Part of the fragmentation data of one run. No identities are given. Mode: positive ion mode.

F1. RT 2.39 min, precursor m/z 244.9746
m/z          Height
=========================
86.097       999
132.102      39
173.937      25
215.948      157
244.974      600

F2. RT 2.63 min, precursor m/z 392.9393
m/z          Height
=========================
60.056       938
61.053       95
61.059       102
86.096       27
172.059      45
251.970      56
252.975      161
268.994      42
270.001      52
311.016      41
312.023      122
332.888      167
333.891      999
375.912      25
392.939      759

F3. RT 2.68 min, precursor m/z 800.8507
m/z          Height
=========================
91.866       26
287.974      30
289.971      29
329.998      54
331.993      51
409.872      20
409.922      261
411.920      999
413.918      234
429.930      121
431.930      28

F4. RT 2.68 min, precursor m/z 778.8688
m/z          Height
=========================
60.056       999
308.015      48
309.022      67
310.011      41
311.020      67
328.892      184
330.890      648
332.888      157
387.940      131
389.939      497
391.936      132

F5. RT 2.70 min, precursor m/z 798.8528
m/z          Height
=========================
86.051       24
187.851      22
191.918      21
224.817      22
270.064      23
287.975      49
329.996      44
409.922      999
411.920      876
427.931      108
429.931      96
450.948      26
457.931      23
460.685      23

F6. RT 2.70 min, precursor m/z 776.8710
m/z          Height
=========================
60.056       999
249.974      25
308.013      62
309.023      100
311.019      32
328.892      508
330.890      479
387.940      386
389.938      386

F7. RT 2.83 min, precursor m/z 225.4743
m/z          Height
=========================
99.043       999
100.051      819
114.030      392
189.095      348
193.083      984
214.982      275

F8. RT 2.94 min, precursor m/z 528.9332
m/z          Height
=========================
60.056       178
70.066       25
85.934       21
134.059      55
135.066      129
184.891      26
201.032      59
203.788      29
207.055      86
219.056      33
243.055      999
260.081      126
261.067      53
278.093      129
305.836      25
420.479      29
510.927      27

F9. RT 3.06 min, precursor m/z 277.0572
m/z          Height
=========================
83.000       52
91.869       81
147.958      61
171.939      999
177.077      398
183.077      109
187.050      68

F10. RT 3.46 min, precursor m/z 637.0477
m/z          Height
=========================
59.923       21
60.056       84
61.004       22
84.056       34
165.009      32
175.097      38
179.104      163
199.098      66
229.120      999
241.120      235
246.146      64
258.145      216
369.789      34
476.077      35
508.984      36
549.273      37

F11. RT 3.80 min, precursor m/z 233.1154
m/z          Height
=========================
69.034       42
74.060       52
91.869       85
95.894       43
110.071      75
113.124      48
121.065      64
136.919      42
173.937      44
177.091      45
214.919      50
224.195      47
233.115      999

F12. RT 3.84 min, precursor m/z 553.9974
m/z          Height
=========================
91.866       43
164.082      304
171.939      69
173.937      45
176.082      999
191.092      37
193.109      586
210.134      208
219.088      394
236.115      936
262.094      201
364.040      101
366.041      111
381.068      360
383.066      294
407.047      153
409.045      201
491.412      42

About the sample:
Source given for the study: environmental samples
Mass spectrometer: Q Exactive
Method: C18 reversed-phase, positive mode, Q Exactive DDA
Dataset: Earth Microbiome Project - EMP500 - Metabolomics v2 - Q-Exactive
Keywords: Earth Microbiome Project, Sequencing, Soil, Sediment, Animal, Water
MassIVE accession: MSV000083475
